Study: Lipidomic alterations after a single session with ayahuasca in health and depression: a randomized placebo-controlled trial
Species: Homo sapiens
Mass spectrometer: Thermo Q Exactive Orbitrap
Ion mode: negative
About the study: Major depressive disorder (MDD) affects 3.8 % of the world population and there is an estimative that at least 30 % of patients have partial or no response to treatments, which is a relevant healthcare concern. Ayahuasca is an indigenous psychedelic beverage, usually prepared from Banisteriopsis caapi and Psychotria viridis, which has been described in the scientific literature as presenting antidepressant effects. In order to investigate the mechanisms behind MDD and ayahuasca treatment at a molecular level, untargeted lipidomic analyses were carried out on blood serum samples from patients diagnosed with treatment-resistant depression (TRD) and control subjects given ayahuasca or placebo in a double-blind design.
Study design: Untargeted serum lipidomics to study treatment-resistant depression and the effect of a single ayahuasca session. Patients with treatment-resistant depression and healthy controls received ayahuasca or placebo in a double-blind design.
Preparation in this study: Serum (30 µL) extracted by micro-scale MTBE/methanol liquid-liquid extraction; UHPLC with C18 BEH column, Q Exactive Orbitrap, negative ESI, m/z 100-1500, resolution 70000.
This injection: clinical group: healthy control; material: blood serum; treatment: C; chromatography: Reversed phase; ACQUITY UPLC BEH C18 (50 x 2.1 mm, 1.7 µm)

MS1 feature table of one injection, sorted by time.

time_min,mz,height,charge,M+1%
0.54,375.8938,2.1e5,-,-
0.54,381.0325,1.5e5,-,-
0.54,529.8520,1.1e5,-,-
0.54,382.0297,9.0e4,-,-
0.54,345.1554,6.6e4,-,-
0.55,690.7104,7.7e4,-,-
0.55,357.1918,7.2e4,-,-
0.55,297.9173,6.9e4,-,-
0.55,333.1555,6.3e4,-,-
0.56,278.0006,3.6e5,-,-
0.56,433.9550,1.9e5,1,27
0.56,296.9199,7.7e4,-,-
0.56,227.0924,7.6e4,-,-
0.56,632.7718,6.8e4,-,-
0.56,327.2540,5.8e4,-,-
0.58,307.9931,3.0e5,-,-
0.58,452.8731,1.4e5,-,-
0.58,386.9691,6.6e4,-,-
0.59,125.9000,1.6e5,-,-
0.59,357.9745,1.0e5,-,-
0.59,172.9498,9.1e4,-,-
0.60,190.8946,1.7e5,-,-
0.60,255.1239,7.0e4,-,-
0.61,458.0100,1.3e5,-,-
0.61,117.0194,8.1e4,-,-
0.63,130.9921,2.3e5,-,-
0.63,141.0110,1.5e5,-,-
0.63,356.9765,1.3e5,-,-
0.63,452.0723,8.6e4,-,-
0.63,283.1552,6.4e4,-,-
0.64,537.3465,6.1e4,-,-
0.64,453.8720,5.9e4,-,-
0.66,172.9516,7.2e4,-,-
0.68,146.9598,6.8e4,-,-
0.69,203.0233,6.7e4,-,-
0.69,259.1551,6.3e4,-,-
0.69,219.0072,6.3e4,-,-
0.70,267.2330,6.9e4,-,-
0.71,654.8081,9.1e4,1,60
0.71,146.9596,8.7e4,-,-
0.74,192.9585,6.0e4,-,-
0.75,192.9468,3.3e5,-,-
0.75,200.9451,3.0e5,-,-
0.75,125.9001,1.7e5,-,-
0.75,169.0066,1.1e5,-,-
0.75,194.9440,9.6e4,-,-
0.75,313.1295,5.9e4,-,-
0.76,141.0109,3.9e5,-,-
0.76,144.0274,1.1e5,-,-
0.76,455.1379,6.9e4,-,-
0.76,234.9833,6.8e4,-,-
0.76,275.0564,6.8e4,-,-
0.76,213.0769,6.5e4,-,-
0.77,178.9632,1.5e5,-,-
0.77,146.9597,1.1e5,-,-
0.77,149.0607,8.0e4,-,-
0.77,116.9345,5.9e4,-,-
0.78,282.9481,1.6e5,-,-
0.78,141.0627,1.5e5,-,-
0.78,258.0230,7.3e4,-,-
0.78,415.2337,7.0e4,-,-
0.78,128.0353,7.0e4,-,-
0.78,389.1816,6.0e4,-,-
0.78,251.1483,5.9e4,-,-
0.80,616.8230,7.3e4,-,-
0.80,172.1061,7.2e4,-,-
0.80,244.0437,6.4e4,-,-
0.80,578.8928,6.4e4,-,-
0.80,219.0874,6.2e4,-,-
0.81,496.8900,1.5e5,-,-
0.81,241.1445,8.8e4,-,-
0.81,416.8841,7.0e4,-,-
0.81,275.1500,6.0e4,-,-
0.81,425.0531,5.8e4,-,-
0.82,478.9337,1.9e5,-,-
0.82,159.1025,1.2e5,-,-
0.82,186.1135,1.2e5,-,-
0.82,456.8430,6.5e4,-,-
0.82,343.1760,6.4e4,-,-
0.82,375.1662,6.0e4,-,-
0.82,116.9285,6.0e4,-,-
0.82,399.0400,6.0e4,-,-
0.83,556.8568,1.4e5,-,-
0.83,125.0431,1.2e5,-,-
0.83,388.0298,8.7e4,-,-
0.83,305.0594,6.7e4,-,-
0.83,229.1444,6.0e4,-,-
0.85,440.9491,1.4e5,-,-
0.85,254.9066,1.2e5,-,-
0.85,401.2179,8.2e4,-,-
0.85,211.0976,5.8e4,-,-
0.85,269.1394,5.8e4,-,-
0.86,140.9713,2.3e5,-,-
0.86,297.0080,1.6e5,-,-
0.86,469.0290,1.5e5,-,-
0.86,309.1706,9.2e4,-,-
0.87,474.8538,2.4e5,-,-
0.87,449.1500,1.0e5,-,-
0.87,371.1702,7.1e4,-,-
0.87,299.1864,6.6e4,-,-
